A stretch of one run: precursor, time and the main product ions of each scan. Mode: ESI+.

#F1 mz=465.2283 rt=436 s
strong (>30%): 465.228 294.310
medium (5-30%): 410.170 409.168 295.310
weak (<5%): 463.299 462.320 448.314 379.156 375.004 353.108 321.138 312.322 310.111 309.118 296.314 292.301 288.189 245.094 231.215 203.003 199.022 198.050 184.071 155.003 137.061 137.003 98.983

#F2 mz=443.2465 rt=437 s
strong (>30%): 331.123 175.011
medium (5-30%): 441.231 387.186 339.210 333.127 332.125 275.062 232.076 231.074 227.041 176.012
weak (<5%): 388.186 358.227 333.998 313.205 276.066 217.116 193.020 189.077 181.021 170.989 165.122 163.113 153.018 137.050 135.116 109.100

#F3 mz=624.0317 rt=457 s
strong (>30%): 622.029
medium (5-30%): 540.004
weak (<5%): 624.031 558.014 541.005 477.987 475.991 457.982 455.985 415.972 413.975 393.969 351.958 331.953 289.939 269.935

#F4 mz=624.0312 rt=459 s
strong (>30%): 622.028
medium (5-30%): 540.005 477.987
weak (<5%): 624.031 558.015 541.007 475.991 455.985 415.970 413.975 393.968 353.954 351.957 331.951 311.947 269.933

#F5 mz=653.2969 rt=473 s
strong (>30%): 635.289 597.239 580.226 579.221 523.166 393.084 337.022 184.071
medium (5-30%): 653.298 636.292 598.237 581.239 542.167 541.253 541.185 525.182 524.162 506.360 487.120 469.116 394.092 393.146 368.853 338.027 285.165 285.134 239.057 145.103

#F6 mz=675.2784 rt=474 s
strong (>30%): 675.279 184.072
medium (5-30%): 608.879 608.820 521.238 504.329 501.198 479.312 471.399 452.182 419.223 410.172 409.180 408.716 403.253 365.144 348.188 337.321 321.238 295.167 246.107 218.172 170.081 163.016 138.050 133.931 133.085 131.087

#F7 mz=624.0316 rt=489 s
strong (>30%): 622.029
medium (5-30%): 540.004
weak (<5%): 624.032 558.014 541.007 478.987 477.988 475.992 455.986 415.972 413.975 393.968 351.958 331.953 289.943

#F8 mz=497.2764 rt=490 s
strong (>30%): 497.278 441.210
medium (5-30%): 442.218 402.798 388.169 375.018 364.181 340.352 323.349 322.348 312.032 309.130 308.112 297.024 293.281 292.934 271.068 255.135 249.905 233.163 184.103 184.070 184.003 162.994 161.129 155.120 125.003 104.110

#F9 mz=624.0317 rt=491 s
strong (>30%): 622.028
medium (5-30%): 540.004 477.987
weak (<5%): 624.032 559.018 558.014 541.007 475.992 455.986 415.971 413.975 393.969 351.958 331.952 289.941

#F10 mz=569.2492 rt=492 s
strong (>30%): 569.249 365.246
medium (5-30%): 567.333 495.258 494.263 477.347 465.380 453.739 438.197 421.308 412.191 393.267 367.252 366.253 366.228 350.269 346.969 313.924 309.189 301.142 286.109 255.078 225.123 197.087 197.059 184.071 127.078 120.092

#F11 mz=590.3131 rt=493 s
strong (>30%): 590.317
medium (5-30%): 560.333 538.255 510.717 494.232 492.166 475.334 433.754 433.212 423.961 419.219 403.193 396.203 348.723 320.862 311.952 301.077 296.908 278.146 277.136 271.038 265.967 238.048 230.153 229.207 170.992 127.150 125.092

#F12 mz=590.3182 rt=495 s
strong (>30%): 590.319 184.073
medium (5-30%): 587.036 480.993 394.258 362.729 351.260 330.088 327.655 322.337 303.143 302.144 292.931 285.175 279.334 279.078 273.958 266.294 242.993 229.142 223.079 165.086 163.847 156.136 133.097 125.098 119.090 114.089

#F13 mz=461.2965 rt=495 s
strong (>30%): 461.293 459.356
medium (5-30%): 459.276 458.349 402.291 368.662 368.326 367.317 341.302 339.223 319.190 305.820 299.069 285.958 283.081 257.966 207.215 195.074 194.134 185.051 185.010 177.015 169.023 168.039 156.144 145.016 134.983 104.105

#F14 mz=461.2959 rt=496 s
strong (>30%): 461.300
medium (5-30%): 459.283 458.314 455.710 445.385 428.331 423.155 393.083 367.315 366.311 349.208 346.932 336.171 296.035 287.203 231.149 216.122 215.941 191.011 187.008 174.150 172.991 170.032 169.032 159.111 147.038 135.120 123.121

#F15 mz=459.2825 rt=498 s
strong (>30%): 459.284 457.350 191.007
medium (5-30%): 418.238 407.190 403.285 367.318 365.300 354.167 342.114 298.970 291.259 254.139 245.117 238.996 229.108 192.016 187.146 186.943 184.886 181.885 176.040 169.020 163.141 159.081 159.013 134.981 97.026

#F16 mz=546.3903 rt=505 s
strong (>30%): 546.391 392.387 374.377
medium (5-30%): 528.374 494.004 478.318 478.155 439.140 435.723 409.359 393.389 386.240 376.377 372.351 357.350 332.346 331.343 321.203 264.267 262.247 234.157 184.074 165.160 133.063 121.100 121.067 108.052 105.067

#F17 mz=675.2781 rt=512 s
strong (>30%): 675.279
medium (5-30%): 471.128 409.172 184.073
weak (<5%): 659.069 645.269 593.173 475.287 446.800 407.157 391.331 368.189 367.191 363.221 361.268 351.254 345.172 339.291 337.302 306.144 291.222 283.161 227.132 185.048 173.002 151.152 125.094 124.997

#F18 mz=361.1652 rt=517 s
strong (>30%): 263.052 229.036 223.025 211.025 209.015 199.001 189.006 185.010 182.993 178.998 178.990 174.987 170.998 167.031 167.001 165.019 164.995 163.003 157.015 155.999 155.000 153.990 152.997 151.002 150.979 148.988 140.985 130.999

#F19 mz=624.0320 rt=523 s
strong (>30%): 622.028
medium (5-30%): 540.004 477.987
weak (<5%): 624.032 558.014 541.007 475.990 455.985 415.971 413.976 393.969 351.958 331.952 289.942

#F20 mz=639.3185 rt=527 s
strong (>30%): 639.317 583.257 353.187
medium (5-30%): 610.675 607.658 585.260 584.262 581.242 542.202 445.386 422.518 387.335 377.085 371.193 360.280 355.184 354.188 343.192 335.173 323.184 297.131 279.113 269.133 267.119 249.091 245.229 184.071 165.027

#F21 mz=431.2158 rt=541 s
strong (>30%): 431.218
medium (5-30%): 391.150 382.238 365.231 364.237 358.181 357.232 346.210 283.261 258.186 236.056 235.909 195.049 185.985 184.071 183.020 175.998 173.007 171.978 171.002 169.216 162.943 155.011 153.949 144.003 142.995 141.992 133.931

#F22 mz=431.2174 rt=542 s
strong (>30%): 431.216
medium (5-30%): 405.287 368.120 332.220 330.164 328.184 315.199 313.203 300.187 296.213 289.102 246.191 245.222 242.014 225.055 211.003 201.024 199.025 195.063 182.975 174.091 159.071 147.108 141.001 131.932 131.005 121.085 105.069

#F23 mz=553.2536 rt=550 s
strong (>30%): 553.256
medium (5-30%): 551.361 550.294 506.366 505.337 504.340 478.327 437.796 426.811 419.185 395.424 339.344 335.189 331.212 328.851 313.201 310.945 301.235 301.153 296.736 276.941 266.129 259.171 245.039 204.011 189.025 186.023 98.984

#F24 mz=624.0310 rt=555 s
strong (>30%): 622.029
medium (5-30%): 540.005
weak (<5%): 624.032 558.015 541.006 477.988 475.992 455.985 415.971 413.975 393.968 351.960 331.953 289.942

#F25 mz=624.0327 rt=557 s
strong (>30%): 622.028
medium (5-30%): 540.005
weak (<5%): 624.032 558.014 541.007 477.988 475.992 455.984 415.970 413.975 393.969 351.958 331.953 289.941

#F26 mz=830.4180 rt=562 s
strong (>30%): 830.416 184.073
medium (5-30%): 813.404 812.421 774.515 773.511 655.415 650.513 649.511 639.342 609.264 596.261 592.251 576.224 565.143 501.171 438.224 431.034 412.058 377.103 341.301 304.092 286.970 255.195 228.080 211.083 146.981 107.052

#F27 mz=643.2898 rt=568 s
strong (>30%): 643.290
medium (5-30%): 629.259 447.317 396.270 389.208 387.199 386.198 382.192 372.205 368.178 349.140 334.138 332.293 321.150 313.132 301.115 288.086 275.083 219.101 210.032 195.925 195.133 184.069 163.148 149.019 138.054 135.083 116.971

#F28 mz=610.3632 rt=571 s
strong (>30%): 426.370 425.368
medium (5-30%): 563.470 480.695 468.054 467.349 438.357 401.156 361.195 349.196 342.158 333.099 322.033 282.206 267.240 241.238 237.091 225.878 211.223 184.059 173.012 165.080 154.999 125.081 106.041 105.072 102.042 98.974

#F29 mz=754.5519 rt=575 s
strong (>30%): 363.275 361.263 184.068
medium (5-30%): 697.461 613.538 611.517 495.484 484.284 421.760 406.338 397.349 397.322 393.292 392.280 364.282 362.267 337.208 313.326 307.287 294.305 281.104 269.225 207.144 161.130 138.050 137.097 107.111 105.065

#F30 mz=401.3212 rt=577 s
strong (>30%): 401.320 175.102 159.108 117.954
medium (5-30%): 383.311 373.942 366.298 365.305 336.930 281.225 247.922 247.229 229.145 206.960 176.983 163.137 161.085 157.094 155.078 149.088 147.111 133.095 131.079 128.959 119.080 117.065 115.959 107.079

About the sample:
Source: Homo sapiens
Acquired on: maXis
Method: organic extract, maXis
Material: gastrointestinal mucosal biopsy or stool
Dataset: Human dataset
Accession: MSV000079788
